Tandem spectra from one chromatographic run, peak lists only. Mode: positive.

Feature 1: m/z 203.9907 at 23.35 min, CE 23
63.0126	0.243
78.9396	0.207
203.9908	1.000

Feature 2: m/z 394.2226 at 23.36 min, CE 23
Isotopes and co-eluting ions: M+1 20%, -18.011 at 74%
67.0422	1.000
295.6796	0.922
392.6957	0.852

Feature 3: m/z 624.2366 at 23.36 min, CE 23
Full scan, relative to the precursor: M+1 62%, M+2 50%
103.8543	1.000
122.0819	0.812
129.1692	0.830
239.0947	0.956
244.8096	0.962
280.9364	0.972
295.1031	0.918
506.5814	0.766

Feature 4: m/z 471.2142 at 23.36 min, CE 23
98.0431	0.288
226.7733	0.289
348.8780	0.278
443.8741	0.297
471.2152	1.000

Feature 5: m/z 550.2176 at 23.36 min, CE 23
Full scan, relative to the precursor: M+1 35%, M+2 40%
332.7314	1.000
399.1797	0.849
430.0161	0.857
443.5084	0.973
460.7680	0.928
482.0230	0.978
505.1314	0.914

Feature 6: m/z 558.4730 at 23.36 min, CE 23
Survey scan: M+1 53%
73.0853	0.804
74.9465	0.792
95.0213	0.845
102.0999	0.877
106.8731	0.868
158.8166	1.000
252.0732	0.993
256.0563	0.875
263.2043	0.875
415.1162	0.918
481.0376	1.000

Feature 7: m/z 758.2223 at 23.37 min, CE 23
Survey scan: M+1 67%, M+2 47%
80.9481	0.046
149.0450	0.117
154.0363	0.041
167.0558	0.071
221.0847	0.156
225.0432	0.081
239.0957	0.235
251.9645	0.045
281.0509	0.328
295.1035	0.096
299.0617	1.000
341.0202	0.087
349.3765	0.045
355.0695	0.414
359.0278	0.328
415.0371	0.360
429.0887	0.585
486.7616	0.041
503.1071	0.504
513.1048	0.041
626.0494	0.045
758.2226	0.082

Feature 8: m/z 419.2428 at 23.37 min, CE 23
53.0540	0.562
69.0124	0.594
114.9084	0.645
129.9595	0.616
202.0655	1.000
254.1670	0.631
273.0623	0.550
278.0468	0.614

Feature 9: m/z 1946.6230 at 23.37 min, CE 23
218.5742	1.000
231.7070	0.941
238.5650	0.812
281.4249	0.903
318.8538	0.932
580.5545	0.821
693.7556	0.982
953.6371	0.951
1208.5548	0.869

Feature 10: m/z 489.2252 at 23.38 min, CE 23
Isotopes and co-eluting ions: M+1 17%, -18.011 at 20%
166.8725	0.053
221.1827	0.054
282.1088	0.064
363.0139	0.060
489.2251	1.000

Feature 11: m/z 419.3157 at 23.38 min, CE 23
67.0978	0.788
69.9006	0.781
254.1462	0.807
282.9044	1.000
332.3387	0.938
415.7317	0.895

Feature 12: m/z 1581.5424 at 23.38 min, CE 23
247.4367	0.940
272.6913	0.904
309.0401	0.979
345.0057	1.000
356.5265	0.863

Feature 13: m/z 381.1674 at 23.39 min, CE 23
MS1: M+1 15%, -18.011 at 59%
79.9274	0.052
104.8923	0.065
123.0916	0.052
381.1671	1.000

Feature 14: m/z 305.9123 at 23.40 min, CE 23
112.1479	0.993
128.8643	0.833
190.0621	0.885
191.0835	1.000
255.1811	0.804

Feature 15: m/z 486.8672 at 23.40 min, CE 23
53.0475	0.831
78.0619	0.854
190.9330	0.816
293.7061	0.906
331.0436	0.882
348.7392	0.949
439.0537	1.000
477.1268	0.858

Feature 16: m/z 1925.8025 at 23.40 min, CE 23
161.4275	0.806
279.1335	1.000
329.5305	0.838
489.3593	0.856
852.8096	0.957
1146.6646	0.867

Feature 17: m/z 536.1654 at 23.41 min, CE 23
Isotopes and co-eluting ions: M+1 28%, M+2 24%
65.0418	0.228
120.0735	0.223
129.1138	0.218
281.0517	0.414
299.0619	1.000
307.8279	0.224
312.9562	0.235
316.9883	0.232
415.0367	0.455
503.1091	0.298

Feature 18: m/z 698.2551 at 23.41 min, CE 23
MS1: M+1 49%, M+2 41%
136.9024	0.317
204.8329	0.394
221.0847	0.786
239.0937	0.503
245.0800	0.392
295.1032	1.000
340.0569	0.416
369.1205	0.466
371.3206	0.359
448.3279	0.395
456.0390	0.407
525.6896	0.355
556.6561	0.392
578.3830	0.470

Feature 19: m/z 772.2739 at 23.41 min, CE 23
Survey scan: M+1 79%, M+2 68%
82.9453	0.839
107.9278	1.000
323.8508	0.786
369.1868	0.792
382.8720	0.893
440.0092	0.976
448.3010	0.875
459.7399	0.869
523.4157	0.853
545.2040	0.779
767.1669	0.970

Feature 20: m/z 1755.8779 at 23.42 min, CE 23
163.3271	0.598
310.6131	0.743
338.4449	0.677
358.7817	0.696
362.3704	0.766
405.0310	0.642
419.2055	0.716
674.1917	0.690
960.6925	0.837
1176.1774	0.769
1607.3264	1.000

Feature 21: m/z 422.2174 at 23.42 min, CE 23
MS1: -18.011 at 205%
72.0138	0.717
165.9420	0.774
187.8878	0.708
278.2883	0.759
348.3212	1.000
349.7168	0.771

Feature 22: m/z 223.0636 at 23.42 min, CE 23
69.9361	0.131
74.9792	0.129
214.8880	0.145
223.0638	1.000

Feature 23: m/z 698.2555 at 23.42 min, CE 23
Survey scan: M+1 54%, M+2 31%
80.9480	1.000
111.8876	0.895
265.9883	0.939
346.9253	0.821

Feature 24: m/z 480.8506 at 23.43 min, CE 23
151.9727	1.000
168.1764	0.977
250.2293	0.862
401.4011	0.936

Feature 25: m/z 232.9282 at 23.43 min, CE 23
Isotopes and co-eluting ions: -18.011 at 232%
107.9664	0.681
214.9176	0.878
232.9280	1.000

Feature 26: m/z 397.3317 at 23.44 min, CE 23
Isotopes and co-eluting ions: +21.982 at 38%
100.0691	0.193
103.8772	0.194
166.1814	0.213
174.0921	0.180
179.9872	0.210
202.0888	0.343
260.8100	0.188
284.2785	0.220
397.3297	1.000

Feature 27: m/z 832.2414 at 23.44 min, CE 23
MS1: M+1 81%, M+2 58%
103.9070	0.064
152.8768	0.062
171.8768	0.073
218.1854	0.069
221.0853	0.117
225.0422	0.081
239.0956	0.141
244.9609	0.075
269.1764	0.064
276.2189	0.072
281.0506	0.107
299.0620	0.287
355.0698	1.000
359.0265	0.072
415.0374	0.141
456.1487	0.079
503.1050	0.134
802.0175	0.069

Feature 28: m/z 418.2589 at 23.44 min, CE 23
108.0765	1.000
109.1228	0.791
112.0799	0.842
139.9168	0.944
319.1078	0.958
336.3792	0.854

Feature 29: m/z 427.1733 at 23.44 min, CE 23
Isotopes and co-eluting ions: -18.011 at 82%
53.9960	0.158
104.0928	0.179
110.9966	0.177
277.3052	0.177
372.6694	0.162
405.1395	0.146
411.8004	0.151
427.1726	1.000

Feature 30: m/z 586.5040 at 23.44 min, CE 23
65.9253	0.931
87.9234	0.916
268.0684	0.965
316.3026	0.803
338.3846	0.875
401.3128	1.000

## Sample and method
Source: Homo sapiens
Instrument: Thermo Orbitrap Exploris 240
This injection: strain: HFF-hTERT fibroblasts; time: 48 hours post infection; material: cultured fibroblast cells; treatment: HCMV infection (TB40/E-GFP); chromatography: Reversed phase; Phenomenex Kinetex C18 (100 x 2.1mm,2.6um); sample source: Primary human fibroblast cells (HFF)
Dataset: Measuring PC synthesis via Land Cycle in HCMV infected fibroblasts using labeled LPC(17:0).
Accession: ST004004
